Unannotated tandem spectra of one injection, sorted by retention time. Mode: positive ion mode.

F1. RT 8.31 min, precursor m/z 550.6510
masses = np.array([298.345,296.333,299.353,107.966,300.355,143.086,278.113,153.061,181.072,297.338,132.099,123.077,141.067,308.843,129.068,134.100,140.147,107.082,160.102,161.105,128.068,109.105])
heights = np.array([100,16,10,9,9,7,5,4,4,4,4,4,4,4,3,3,3,3,3,3,3,3])

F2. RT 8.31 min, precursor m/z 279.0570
masses = np.array([152.063,128.064,170.029,153.074,115.052,183.035,157.023,107.001,141.072,133.020,171.039,154.078,127.056,151.055,173.041,129.068,116.053,103.065,182.037,145.016,121.020,130.075])
heights = np.array([100,71,67,52,52,45,43,39,38,33,33,25,22,17,16,15,13,12,11,10,10,10])

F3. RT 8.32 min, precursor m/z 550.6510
masses = np.array([298.341,107.971,133.114,299.356,296.333,451.224,105.065,297.338,429.182,311.077,161.040,197.135,223.116,296.101,210.147,217.114,280.117,327.054,376.132,183.082,117.065,240.270])
heights = np.array([100,15,15,14,13,10,9,8,8,8,7,7,6,6,5,5,5,5,5,5,4,4])

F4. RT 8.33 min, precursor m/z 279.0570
masses = np.array([152.066,128.062,153.074,133.022,115.052,183.041,170.029,151.063,171.031,129.068,107.007,139.052,145.021,127.059,141.072,154.078,201.047,134.029,157.031,262.765,130.068,118.063])
heights = np.array([100,57,55,41,40,34,30,27,26,23,21,19,16,15,15,15,15,12,12,10,9,8])

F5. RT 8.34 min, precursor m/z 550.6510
masses = np.array([298.345,299.363,296.319,106.895,153.076,107.964,109.100,133.031,105.071,146.100,453.439,152.068,362.173,132.091,151.821,312.149,398.172,252.138,114.126,293.884,297.338,418.228])
heights = np.array([100,13,12,9,8,6,6,5,5,4,4,4,4,3,3,3,3,3,3,3,3,3])

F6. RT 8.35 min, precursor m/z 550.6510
masses = np.array([298.352,299.356,296.330,145.002,114.132,297.342,107.084,119.086,212.240,534.564,157.097,155.096,254.196,201.047,223.091,373.150,478.153,106.072,242.062,107.968,300.348,502.366])
heights = np.array([100,30,14,7,6,6,5,5,5,5,5,4,4,4,4,4,4,4,4,4,4,3])

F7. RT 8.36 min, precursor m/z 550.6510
masses = np.array([298.355,296.333,299.353,182.994,114.130,107.964,105.071,141.077,310.341,137.090,121.106,133.095,119.088,312.117,149.020,297.328,240.280,282.092,167.083,284.320,327.095,107.088])
heights = np.array([100,22,22,13,13,11,11,10,10,9,8,8,7,7,7,7,7,7,6,6,6,6])

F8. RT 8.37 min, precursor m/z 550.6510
masses = np.array([298.348,299.353,550.644,296.333,132.994,297.335,246.244,133.100,142.917,129.068,279.145,149.103,184.205,326.370,107.975,135.083,187.130,155.085,167.070,131.085,159.132,183.113])
heights = np.array([100,29,14,13,9,8,7,6,5,5,5,5,5,5,5,4,4,4,4,3,3,3])

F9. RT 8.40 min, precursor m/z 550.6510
masses = np.array([298.352,299.353,296.319,297.338,152.808,436.388,490.676,282.323,162.117,171.120,133.090,183.121,105.073,107.971,199.134,493.536,173.127,184.205,131.075,188.063,309.343,121.070])
heights = np.array([100,38,36,15,10,10,9,9,8,7,7,7,6,6,6,6,6,6,5,5,5,5])

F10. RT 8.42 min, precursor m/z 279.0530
masses = np.array([152.060,128.059,115.052,153.069,170.029,133.015,127.052,183.041,171.029,151.063,121.020,145.021,129.064,107.003,123.000,130.068,154.078,126.048,157.020,106.066,142.075,186.023])
heights = np.array([100,64,48,37,33,27,26,23,22,21,17,17,16,14,10,9,9,9,9,8,8,8])

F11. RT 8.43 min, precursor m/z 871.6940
masses = np.array([533.254,534.257,593.272,459.217,460.226,461.228,592.256,594.275,505.227,535.250,577.245,433.227,532.244])
heights = np.array([100,22,20,15,14,11,7,4,3,3,2,2,2])

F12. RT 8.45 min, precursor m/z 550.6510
masses = np.array([298.341,296.333,299.356,193.099,143.086,327.087,121.108,312.312,114.132,145.103,131.089,300.359,282.103,246.122,297.328,413.172,185.134,327.380,328.302,380.314,490.232,534.592])
heights = np.array([100,32,20,8,7,7,6,6,6,6,5,5,5,5,5,5,4,4,4,4,4,4])

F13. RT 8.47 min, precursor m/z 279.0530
masses = np.array([152.060,128.064,170.027,153.071,115.052,171.045,183.041,133.020,201.041,129.071,154.073,107.010,157.015,151.055,174.052,126.048,134.020,141.064,139.052,127.056,106.066,113.040])
heights = np.array([100,80,64,52,44,34,32,31,30,26,24,23,22,18,13,12,12,12,11,11,10,10])

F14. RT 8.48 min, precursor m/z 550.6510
masses = np.array([298.345,296.323,299.353,135.114,147.086,199.157,107.968,133.090,114.130,504.128,508.516,105.073,182.109,280.802,380.426,416.188,266.012,298.115,326.277,149.030,203.818,297.331])
heights = np.array([100,33,30,11,9,8,7,7,7,6,6,6,6,6,6,6,6,6,6,5,5,5])

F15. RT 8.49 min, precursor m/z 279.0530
masses = np.array([128.062,152.066,133.024,183.035,153.059,171.039,170.024,115.054,157.023,129.066,107.010,127.049,139.055,141.064,151.058,181.026,125.019,116.055,154.081,201.044,173.052,145.026])
heights = np.array([100,97,73,50,49,39,38,36,33,29,28,24,22,21,21,17,16,13,13,12,11,10])

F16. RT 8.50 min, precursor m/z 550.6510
masses = np.array([298.341,296.326,299.349,128.062,107.968,131.082,123.111,167.015,153.076,135.000,146.098,366.406,282.323,142.084,280.110,224.098,157.115,166.083,172.117,213.156,297.345,487.911])
heights = np.array([100,23,16,8,8,6,6,6,6,5,5,5,5,4,4,4,4,4,4,4,4,4])

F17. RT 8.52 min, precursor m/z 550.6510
masses = np.array([298.345,299.360,296.333,105.067,297.331,107.966,142.158,215.027,363.225,115.052,308.078,133.090,185.126,449.201,452.176,126.980,161.139,186.129,325.369,426.423,308.232,151.111])
heights = np.array([100,20,17,11,8,7,7,7,7,6,6,5,5,5,5,4,4,4,4,4,4,4])

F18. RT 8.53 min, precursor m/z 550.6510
masses = np.array([298.348,299.360,143.086,107.964,296.330,173.127,297.328,300.355,167.094,282.223,184.114,174.103,123.111,169.981,152.068,198.136,239.146,121.099,165.016,505.227,133.105,157.105])
heights = np.array([100,26,11,11,10,9,8,8,7,7,6,5,5,5,5,5,5,4,4,4,4,4])

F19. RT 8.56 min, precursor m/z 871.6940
masses = np.array([533.254,593.272,534.252,460.217,459.217,461.228,592.271,594.285,519.239,433.235,535.264,505.236,462.230])
heights = np.array([100,23,20,15,13,11,7,5,3,2,2,2,2])

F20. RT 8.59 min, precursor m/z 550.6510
masses = np.array([298.345,296.337,299.338,390.185,185.126,130.075,143.089,242.199,300.366,243.807,147.118,183.118,346.137,264.273,278.158,197.100,141.079,145.066,160.086,166.069,218.071,107.964])
heights = np.array([100,23,21,6,5,4,4,4,4,4,4,4,4,4,4,3,3,3,3,3,3,3])

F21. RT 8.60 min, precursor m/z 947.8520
masses = np.array([131.085,117.069,145.098,143.084,133.105,119.086,129.071,105.069,109.102,313.282,107.082,151.148,171.128,646.489,645.481,141.077,147.123,144.086,159.117,619.491,623.495,103.051])
heights = np.array([100,81,64,62,49,41,38,35,32,31,31,28,26,26,24,24,22,21,21,21,20,19])

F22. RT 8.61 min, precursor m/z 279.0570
masses = np.array([153.069,152.063,128.057,170.027,133.020,171.031,115.052,183.030,154.081,141.072,129.073,157.023,145.021,107.003,139.055,127.049,126.050,116.055,173.055,151.058,106.061,200.059])
heights = np.array([100,99,57,50,41,24,21,21,19,17,17,16,15,14,14,12,12,10,10,9,9,8])

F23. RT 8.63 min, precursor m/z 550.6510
masses = np.array([298.345,299.349,296.326,175.106,173.103,206.988,129.066,450.503,185.126,107.971,300.362,147.128,134.096,195.152,251.038,268.316,297.320,326.277,338.735,190.086,213.010,429.186])
heights = np.array([100,24,13,12,9,9,8,8,6,5,5,5,4,4,4,4,4,4,4,4,4,4])

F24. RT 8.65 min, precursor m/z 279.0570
masses = np.array([152.063,133.020,153.071,128.062,170.024,115.052,157.018,183.041,127.059,141.067,154.078,171.037,151.053,107.001,142.075,139.047,173.049,116.060,129.068,145.014,106.063,122.991])
heights = np.array([100,58,58,46,40,23,23,21,18,18,16,15,15,14,13,11,11,10,10,10,9,9])

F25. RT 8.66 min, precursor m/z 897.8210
masses = np.array([131.089,109.098,117.069,121.097,107.090,105.069,313.271,123.118,107.966,143.086,145.107,135.002,115.059,119.088,197.077,122.110,129.073,159.114,512.232,511.182,133.105,161.103])
heights = np.array([100,67,60,59,57,52,46,37,33,31,31,27,25,25,23,22,21,21,21,20,19,19])

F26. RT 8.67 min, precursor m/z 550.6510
masses = np.array([298.345,296.333,299.349,297.342,104.998,131.082,107.973,141.057,403.197,114.121,247.839,115.050,223.122,528.037,199.142,282.312,292.836,128.156,311.138,189.046,220.128,272.742])
heights = np.array([100,27,24,12,8,6,5,5,5,5,5,4,4,4,4,4,4,4,4,3,3,3])

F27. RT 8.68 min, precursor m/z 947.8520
masses = np.array([117.067,145.103,131.085,105.069,313.271,119.083,133.102,107.086,129.068,691.477,143.079,123.123,159.114,109.098,173.133,144.089,171.112,135.114,645.486,351.245,692.488,137.138])
heights = np.array([100,85,82,74,71,57,51,44,43,43,41,38,38,31,30,28,28,27,25,25,23,23])

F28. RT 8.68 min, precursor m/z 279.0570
masses = np.array([152.063,128.064,153.066,170.024,115.052,133.017,141.069,157.015,183.032,127.059,154.070,107.001,151.060,129.061,123.007,172.036,145.021,171.034,146.021,102.046,139.055,250.083])
heights = np.array([100,76,55,53,43,43,29,29,23,22,22,21,21,20,18,17,16,16,15,15,15,14])

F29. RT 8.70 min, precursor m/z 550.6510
masses = np.array([298.348,296.323,299.342,107.966,105.071,297.335,115.052,183.121,380.430,153.071,161.090,119.083,129.071,422.263,121.104,107.071,184.202,394.441,114.130,196.113,211.070,343.208])
heights = np.array([100,19,19,10,8,8,6,5,5,5,5,4,4,4,4,4,4,4,4,4,4,4])

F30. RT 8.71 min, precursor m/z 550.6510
masses = np.array([298.352,296.333,299.338,107.964,297.342,143.089,142.075,295.285,341.051,121.104,131.085,408.456,117.065,167.094,424.486,146.102,300.348,496.413,391.168,152.068,209.089,249.158])
heights = np.array([100,14,11,8,6,5,5,4,4,4,4,4,4,3,3,3,3,3,3,3,3,3])

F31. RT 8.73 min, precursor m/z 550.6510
masses = np.array([298.345,299.345,296.326,107.973,115.052,361.150,310.117,213.168,131.085,184.895,314.257,195.120,297.338,188.959,327.087,107.082,188.066,281.090,396.271,534.616,114.132,149.025])
heights = np.array([100,23,15,6,6,5,4,4,3,3,3,3,3,3,3,3,3,3,3,3,2,2])

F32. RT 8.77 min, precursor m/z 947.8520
masses = np.array([131.085,105.069,117.067,119.088,145.100,313.271,109.096,129.066,141.074,133.105,107.088,183.118,645.517,123.116,619.470,691.471,116.060,121.108,157.102,314.271,173.130,155.078])
heights = np.array([100,93,73,62,54,54,46,42,39,37,33,33,29,29,23,22,21,21,20,19,18,17])

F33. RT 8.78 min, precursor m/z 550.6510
masses = np.array([298.345,299.345,296.326,107.973,114.128,297.317,300.369,171.146,163.142,342.219,147.076,213.141,135.007,106.066,132.991,142.087,346.342,131.082,186.118,282.312,125.145,212.148])
heights = np.array([100,32,21,8,5,5,4,4,4,4,3,3,3,3,3,3,3,3,3,3,2,2])

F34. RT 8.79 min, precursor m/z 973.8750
masses = np.array([105.069,158.962,131.087,249.116,226.946,645.475,107.966,119.083,109.102,117.073,246.042,243.938,133.102,115.061,173.136,143.089,177.977,107.084,123.118,147.111,313.267,129.071])
heights = np.array([100,93,90,65,57,56,55,54,53,52,52,51,46,41,40,39,39,38,36,35,34,32])

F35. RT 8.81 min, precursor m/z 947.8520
masses = np.array([117.069,131.087,105.071,145.100,129.066,313.271,107.088,159.114,119.092,109.102,201.166,147.116,143.089,157.102,691.460,133.105,135.007,115.054,645.475,169.102,173.133,351.222])
heights = np.array([100,90,73,43,38,36,32,30,29,29,28,26,25,21,20,20,19,18,18,17,17,17])

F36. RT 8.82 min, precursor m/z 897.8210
masses = np.array([105.067,131.085,107.088,109.098,117.067,119.088,183.118,135.116,159.114,135.009,161.136,367.284,121.097,107.973,147.121,243.938,123.111,133.095,163.148,257.249,542.241,143.079])
heights = np.array([100,60,59,51,48,40,34,32,32,31,31,27,27,23,20,20,19,19,19,19,19,18])

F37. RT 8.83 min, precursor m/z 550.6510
masses = np.array([298.341,296.326,299.342,107.964,300.345,133.102,436.457,297.331,119.090,522.616,208.102,115.061,227.202,107.082,184.216,209.116,400.187,161.017,135.000,156.188,160.120,197.123])
heights = np.array([100,34,26,17,6,6,6,4,4,4,4,3,3,3,3,3,3,3,3,3,3,3])

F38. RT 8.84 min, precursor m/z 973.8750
masses = np.array([117.069,226.952,107.964,105.069,131.082,249.113,246.035,243.944,123.937,109.100,175.958,158.965,143.086,133.107,107.088,121.099,159.117,250.122,358.015,645.481,646.495,119.088])
heights = np.array([100,88,73,69,54,51,50,43,42,41,39,38,37,37,32,32,30,30,30,28,28,27])

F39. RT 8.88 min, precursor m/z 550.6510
masses = np.array([298.345,296.330,299.353,107.966,300.352,297.338,238.991,184.208,293.989,494.436,169.001,226.259,341.134,450.477,220.766,105.067,207.120,325.284,345.178,121.059,123.104,125.094])
heights = np.array([100,19,17,9,5,4,4,3,3,3,3,3,3,3,3,2,2,2,2,2,2,2])

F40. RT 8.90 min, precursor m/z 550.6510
masses = np.array([298.341,299.349,296.330,107.966,142.939,534.588,120.097,175.020,161.131,198.225,387.160,133.100,187.127,297.345,300.352,326.270,282.209,200.073,229.875,267.840,268.199,438.181])
heights = np.array([100,20,19,6,5,4,4,3,3,3,3,3,3,3,3,3,3,3,3,3,3,3])

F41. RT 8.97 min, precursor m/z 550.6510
masses = np.array([298.345,299.345,296.330,300.345,478.197,297.324,128.066,282.282,327.176,114.128,450.516,234.993,265.795,328.254,115.054,279.203,396.365,100.079,164.927,291.832,213.966,309.081])
heights = np.array([100,25,11,7,6,6,5,5,5,5,5,4,4,4,4,4,4,3,3,3,3,3])

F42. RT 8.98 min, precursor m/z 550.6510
masses = np.array([298.345,296.330,299.345,300.355,297.349,358.135,179.090,105.073,128.085,132.991,147.014,174.125,106.948,185.114,346.133,360.147,172.961,212.127,250.860,361.729,268.836,439.184])
heights = np.array([100,25,22,10,8,7,6,5,5,5,5,5,5,5,5,4,4,4,4,4,3,3])

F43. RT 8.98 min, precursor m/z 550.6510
masses = np.array([298.345,296.323,299.342,453.221,142.158,163.985,141.077,247.887,270.247,380.067,156.173,292.241,131.094,383.213,132.987,297.331,168.996,394.367,396.336,357.167,349.219,493.463])
heights = np.array([100,17,15,13,10,7,6,5,5,5,5,5,4,4,4,4,3,3,3,3,3,3])

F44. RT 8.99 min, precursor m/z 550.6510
masses = np.array([298.345,299.345,296.337,297.338,152.950,225.153,422.473,184.878,234.990,372.091,535.600,128.143,160.120,172.858,219.836,367.308,172.079,184.208,227.103,286.010,120.897,273.046])
heights = np.array([100,23,18,6,5,5,5,4,4,4,4,4,4,4,4,4,4,4,3,3,3,3])

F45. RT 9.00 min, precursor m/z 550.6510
masses = np.array([298.348,296.330,299.356,186.065,107.082,222.127,184.883,252.863,161.048,256.200,277.104,100.114,183.052,297.331,451.215,175.909,394.432,145.073,369.255,492.586,105.067,293.810])
heights = np.array([100,44,19,15,8,7,7,7,6,6,6,6,6,6,6,5,5,5,5,5,5,5])

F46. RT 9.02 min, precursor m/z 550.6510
masses = np.array([298.341,299.353,296.323,300.362,147.113,298.065,209.071,218.062,297.331,325.118,234.968,437.162,184.889,357.133,205.029,114.134,172.858,271.055,307.809,419.103,142.153,184.208])
heights = np.array([100,27,14,8,6,6,5,5,5,5,5,5,4,4,4,4,4,4,4,4,4,4])

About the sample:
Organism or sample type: Gambierdiscus balechii
Method: DDA UPLC-HRMS/MS
Strain: Gtox112513
Material: dinoflagellate cell extract
Study: Global mass spectrometric analysis reveals chemical diversity of secondary metabolites and 44-methylgambierone production in Philippine Gambierdiscus strains
Tags: maitotoxin, marine toxins, ciguatoxin, ciguatera poisoning, dinoflagellates, secondary metabolites
